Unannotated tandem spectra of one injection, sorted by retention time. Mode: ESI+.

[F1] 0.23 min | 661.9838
90.978 20
158.964 6
175.033 5
226.945 20
346.906 7
346.944 7
366.926 5
388.860 7
434.859 8
449.820 7
480.879 6
482.893 12
489.829 5
500.721 6
502.826 5
512.815 7
514.464 9
520.290 6
530.800 5
531.794 7
540.008 10
588.777 8
604.320 6
622.033 20
630.817 5
659.982 100
660.157 10
661.976 12

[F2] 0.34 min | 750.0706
80.947 5
127.051 7
129.003 6
129.052 100
268.954 4
327.889 4
393.963 4
506.829 10
555.828 6
615.142 3
625.035 3
628.749 4
640.759 5
643.897 7
643.934 5
643.971 6
644.015 12
652.829 5
662.742 3
705.981 13

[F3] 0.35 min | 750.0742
83.019 4
129.052 100
130.052 15
226.955 3
418.802 4
551.834 3
572.751 3
617.254 3
623.216 3
643.901 2
644.012 12
644.965 3
645.020 5
646.005 3
647.911 3
650.779 3
682.963 4
687.862 3
705.971 2
706.998 2
729.941 6

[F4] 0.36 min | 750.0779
129.023 17
129.052 100
304.938 10
352.905 7
586.736 10
622.053 9
634.764 11
644.039 12
702.614 7
706.045 9
706.974 8
711.917 5
729.931 11

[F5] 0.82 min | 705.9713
84.078 2
272.892 2
288.925 3
351.943 2
357.785 3
378.968 2
430.991 2
452.767 2
502.796 2
527.933 2
539.995 3
563.855 2
586.930 2
594.855 2
602.004 2
644.011 100
645.011 18
646.027 3
647.026 1
659.961 1
705.975 13

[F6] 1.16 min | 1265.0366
175.036 8
510.906 6
534.865 7
644.010 100
645.019 20
646.016 9
646.851 6
845.091 14
863.240 10
932.951 5
1090.610 5

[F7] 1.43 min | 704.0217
84.078 5
406.932 3
414.892 2
490.829 2
565.769 3
600.803 2
602.006 3
633.440 3
636.989 2
643.871 3
644.011 100
644.807 2
645.016 22
645.964 3
646.016 2
646.045 3
648.100 2
648.968 2
650.132 2
663.284 4

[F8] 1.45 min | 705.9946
206.924 2
424.877 3
534.807 2
584.838 2
614.800 2
640.652 3
643.900 6
644.015 100
645.013 17
645.997 5
647.961 3
648.428 2
665.966 2
678.674 2

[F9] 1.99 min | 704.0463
84.908 2
400.833 2
456.820 3
494.570 3
550.810 3
554.661 2
570.054 2
606.735 3
626.196 2
639.896 3
640.494 3
643.667 2
644.004 100
644.193 4
645.012 22
645.787 2
646.000 4

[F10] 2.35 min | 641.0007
120.990 71
290.808 47
357.871 36
364.941 47
460.852 41
481.850 62
486.897 40
538.331 57
585.255 52
599.812 36
602.040 100

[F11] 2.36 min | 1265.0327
602.724 7
644.017 100
645.014 21
646.001 5
886.694 6
887.502 8
1045.111 8
1059.950 15
1066.606 4
1084.838 8
1111.482 5
1121.542 6
1145.816 6
1166.221 8
1235.698 5
1238.385 6
1254.844 10

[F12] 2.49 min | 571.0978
269.937 3
293.013 21
294.011 6
296.018 3
297.865 3
301.073 100
302.054 6
302.078 12
303.024 1
303.069 7
310.986 2
311.028 4
326.982 2
358.879 3
392.000 2
458.949 2
480.950 1
481.413 3
504.984 2
527.040 2
547.027 2

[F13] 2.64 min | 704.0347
135.007 5
216.918 4
307.877 5
340.911 7
350.921 5
398.989 4
413.269 5
422.936 5
512.820 6
544.841 3
559.711 4
560.907 5
582.882 6
590.834 4
602.025 4
603.930 5
611.034 8
622.025 4
629.465 5
632.867 4
642.794 3
643.919 7
644.013 100
644.935 6
645.019 22
646.007 12
647.020 3
701.379 7

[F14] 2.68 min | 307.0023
80.944 11
100.012 10
138.971 9
186.898 6
207.977 11
240.069 12
261.992 14
305.236 10
307.005 100

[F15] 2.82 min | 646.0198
83.019 7
158.961 8
241.074 7
302.833 5
392.855 7
431.735 7
437.856 8
442.872 7
496.797 7
514.763 5
545.069 9
562.836 12
608.819 6
614.919 10
644.009 100
644.069 6

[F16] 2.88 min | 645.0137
237.039 48
336.984 48
347.064 53
400.869 34
414.775 34
420.791 29
420.869 53
458.927 65
484.834 36
495.680 31
522.808 41
524.861 29
538.933 41
543.847 67
616.808 65
641.381 41
642.023 52
645.008 100

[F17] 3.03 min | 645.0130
99.104 26
204.896 20
322.907 22
333.063 37
336.872 24
399.042 79
426.897 29
444.764 19
467.206 34
540.626 24
553.954 25
554.011 18
554.153 28
565.054 30
586.140 28
586.847 25
596.942 27
599.029 17
621.003 22
645.022 100

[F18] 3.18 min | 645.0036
83.020 94
175.033 45
198.007 66
232.852 68
248.896 72
255.090 85
284.764 64
311.960 55
351.794 70
369.005 53
370.994 70
412.785 55
412.854 51
430.927 53
443.019 100
454.815 47
542.911 62
560.959 74
562.798 49
609.302 47
640.672 45

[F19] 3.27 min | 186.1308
75.024 11
89.036 7
99.064 19
107.047 6
127.095 28
143.092 8
145.104 8
150.001 8
163.006 15
163.114 100
164.059 6
164.117 4
181.011 10
186.133 31

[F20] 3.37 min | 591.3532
191.087 6
233.089 5
233.130 7
278.189 100
279.194 28
280.194 7
326.767 7
340.987 5
346.929 6
356.924 4
382.886 7
384.905 5
388.885 5
431.019 5
437.054 5
439.113 4
440.939 10
446.972 6
459.960 3
468.887 5
472.856 7
490.829 4
500.000 6
528.982 5
529.219 7
543.589 7
551.018 11
586.052 8

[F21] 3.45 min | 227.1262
97.099 9
149.927 8
158.964 7
191.144 13
191.178 9
227.124 100

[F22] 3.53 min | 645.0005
83.022 100
203.030 78
234.890 54
242.883 72
280.839 41
328.813 41
333.819 72
390.945 43
458.978 61
463.832 35
476.858 52
515.896 52
520.984 80
528.773 41
534.811 43
539.008 41
562.982 67
564.821 50
568.776 41
619.015 63
638.145 46
643.421 37

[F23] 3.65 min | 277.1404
84.081 4
99.984 2
105.069 5
117.069 5
134.048 4
155.090 6
168.862 4
178.075 7
191.090 4
199.049 6
203.079 3
212.872 4
230.944 5
233.126 16
234.138 6
238.969 4
277.139 100

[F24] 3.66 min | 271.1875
106.088 9
188.930 11
195.059 6
195.136 5
212.240 9
248.227 8
252.195 7
255.143 8
271.188 100

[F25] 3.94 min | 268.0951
167.070 1
182.097 1
183.089 1
184.110 10
184.137 1
185.117 2
197.116 1
212.105 7
213.110 4
224.975 1
240.104 1
257.098 1
268.097 100

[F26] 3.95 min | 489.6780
240.070 1
258.079 1
268.096 15
269.100 2
280.063 3
281.067 1
298.074 3
305.081 3
314.085 5
316.085 1
319.095 9
328.101 12
329.104 2
333.112 38
333.304 1
334.116 4
342.117 71
343.120 8
344.112 2
370.094 2
388.105 2
489.678 100

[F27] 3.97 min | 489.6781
184.110 3
212.107 4
240.070 2
258.079 1
268.095 24
269.100 4
270.101 1
280.063 7
281.067 1
298.076 3
299.075 1
305.080 1
314.083 7
316.083 3
319.094 8
320.100 1
328.101 14
329.105 2
330.096 1
333.112 48
334.114 6
342.073 1
342.117 92
343.120 9
344.113 1
370.096 3
388.110 2
489.678 100

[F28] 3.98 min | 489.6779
184.113 1
212.104 1
240.067 3
268.094 17
269.099 3
270.096 1
276.094 1
280.059 7
298.075 3
301.371 1
305.075 1
307.079 1
314.086 5
316.088 4
319.099 4
328.102 10
333.112 30
334.107 5
334.299 2
335.106 2
336.121 2
342.058 1
342.115 74
343.121 6
370.102 1
487.057 2
487.530 1
489.678 100

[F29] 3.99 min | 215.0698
157.024 11
169.092 15
176.982 15
204.068 23
206.066 18
211.952 23
215.070 100

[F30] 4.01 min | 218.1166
80.946 12
162.096 17
185.999 10
190.047 11
190.087 19
190.118 13
194.963 13
204.056 21
215.067 28
218.117 100

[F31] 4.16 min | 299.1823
79.053 11
88.113 5
133.105 13
229.083 9
253.177 7
258.202 11
266.133 11
282.283 11
294.002 10
297.240 10
299.182 100

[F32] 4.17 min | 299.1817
242.874 8
253.178 13
279.226 8
299.183 100

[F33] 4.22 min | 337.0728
80.948 19
176.112 16
208.857 11
292.878 14
297.101 9
335.298 12
337.072 100

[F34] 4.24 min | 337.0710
134.998 20
153.012 28
182.999 23
199.885 29
234.913 24
249.185 17
258.872 21
275.114 20
277.056 21
277.142 26
281.150 17
282.871 17
290.883 30
292.967 22
308.087 15
337.073 100

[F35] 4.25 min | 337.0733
150.868 58
162.921 94
181.891 88
255.158 91
275.121 82
294.955 58
308.090 55
335.285 100

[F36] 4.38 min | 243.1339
154.968 10
243.135 100

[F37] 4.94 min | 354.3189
75.025 14
77.001 11
80.941 7
85.097 10
90.975 6
97.047 8
111.061 8
111.113 14
113.074 6
117.033 8
117.072 8
125.131 10
131.096 12
145.063 11
147.080 12
148.001 10
223.168 9
251.267 10
297.169 9
313.289 32
314.289 10
330.365 9
331.303 100
332.303 25
337.241 9
349.323 9
350.326 9
354.317 16

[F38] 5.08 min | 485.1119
123.080 4
231.144 3
235.937 4
256.824 4
312.761 3
368.787 3
370.368 6
443.226 4
444.740 4
469.356 8
471.448 3
483.377 5
485.109 100

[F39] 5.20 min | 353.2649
89.043 8
95.014 17
99.060 8
103.059 14
113.075 7
117.072 8
125.130 8
127.093 7
131.089 26
147.083 25
159.118 9
165.157 8
199.928 10
222.749 7
233.091 9
234.154 13
243.965 6
296.285 7
313.288 45
314.297 10
314.760 5
331.304 100
349.276 8
353.270 71

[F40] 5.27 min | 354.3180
75.026 14
77.004 38
95.017 14
99.063 10
103.055 8
111.063 8
113.080 8
117.072 11
122.069 8
127.095 8
131.072 11
137.130 13
145.856 8
146.110 16
149.096 10
155.121 8
177.129 11
242.845 12
251.221 9
251.274 10
257.232 9
285.263 9
313.293 38
314.296 10
315.301 9
331.303 100
332.308 36
354.320 93

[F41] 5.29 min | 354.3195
77.004 4
79.001 4
83.086 4
97.108 4
113.078 8
117.075 10
127.091 7
129.072 4
131.060 5
131.085 5
143.088 5
159.119 5
209.978 5
213.202 4
253.972 5
260.949 3
271.240 4
295.283 5
296.277 3
309.077 4
310.302 4
313.290 40
314.308 9
331.303 100
332.305 23
338.329 3
349.314 6
354.318 27

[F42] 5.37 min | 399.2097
107.965 9
115.967 10
156.946 11
184.890 7
211.095 6
242.849 6
318.860 8
333.821 5
335.819 7
361.177 11
368.765 15
379.017 11
380.331 6
399.211 100

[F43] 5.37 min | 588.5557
90.978 62
162.900 100
184.890 85
207.104 90
270.969 56
280.112 72
300.801 56
386.134 59
420.708 44
469.737 46
540.219 56
544.982 62
546.468 67
549.350 51
586.053 54

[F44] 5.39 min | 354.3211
77.005 10
86.100 10
99.061 21
101.041 6
103.055 7
107.968 8
108.051 6
111.063 7
115.966 8
127.094 8
147.081 8
147.103 10
148.090 7
157.143 7
167.118 7
197.167 7
216.925 7
261.217 7
289.249 7
295.164 8
295.283 22
296.284 7
313.288 24
314.293 17
331.302 100
332.301 9
349.304 16
354.318 32

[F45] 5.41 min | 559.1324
139.145 6
223.058 4
223.111 4
225.069 5
227.020 4
242.850 4
265.962 5
268.007 4
268.941 3
283.047 4
285.804 6
299.077 5
326.268 4
346.782 3
355.068 3
357.074 9
372.100 3
373.110 4
378.830 4
385.915 4
429.224 3
499.379 3
515.994 4
534.072 3
557.039 3
557.277 5
557.343 4
559.132 100

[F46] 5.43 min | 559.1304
135.000 4
224.125 4
256.263 5
256.817 4
271.096 5
284.808 4
301.055 13
326.807 7
335.292 4
357.056 7
359.222 4
371.106 6
373.086 4
374.088 4
375.098 3
383.158 3
399.755 6
400.180 5
407.849 3
446.734 5
468.331 8
514.987 3
534.617 5
545.883 4
556.405 3
556.561 4
557.117 4
559.130 100

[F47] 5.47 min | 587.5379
125.135 65
158.093 76
166.027 73
263.877 92
270.982 65
272.811 92
279.212 81
293.117 78
362.917 100
392.132 84
411.859 46
447.406 49
460.655 51
470.314 57
515.064 65
534.855 49
544.865 57
545.291 92
549.434 78
563.630 49
583.946 49
585.147 68
585.346 43
585.382 73

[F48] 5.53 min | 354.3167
76.021 8
77.003 10
78.009 9
83.084 8
89.040 13
95.015 26
99.061 13
113.025 7
131.093 14
137.056 8
147.086 16
148.079 10
161.108 10
215.067 8
243.211 8
289.255 14
290.255 8
293.264 11
295.281 35
313.291 32
314.257 8
314.295 8
331.306 100
332.299 23
336.321 8
349.299 9
350.310 22
354.313 66

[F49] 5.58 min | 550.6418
80.947 49
171.993 44
214.988 49
235.255 37
252.094 82
274.770 70
298.355 98
353.051 100
381.316 51
394.923 46
400.949 61
467.707 32
485.816 28
512.226 39
527.404 51
545.989 72
547.337 67
548.047 60
548.128 40

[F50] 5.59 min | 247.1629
107.967 18
117.955 6
124.086 100
124.870 5
125.089 11
155.181 9
194.134 10
206.142 6
221.151 9
222.154 12

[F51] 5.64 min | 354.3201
75.026 10
77.005 19
83.083 11
95.017 13
99.061 18
100.121 10
107.970 14
113.080 10
117.072 21
130.077 13
131.089 9
133.978 13
145.105 11
163.115 9
166.093 9
169.047 9
187.988 9
274.879 9
285.267 11
288.188 12
295.265 8
311.271 9
313.294 47
331.303 100
332.305 32
333.301 12
349.318 19
354.318 39

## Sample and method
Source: Homo sapiens
Acquired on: maXis
Run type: standard
Title: DrugMetabolism
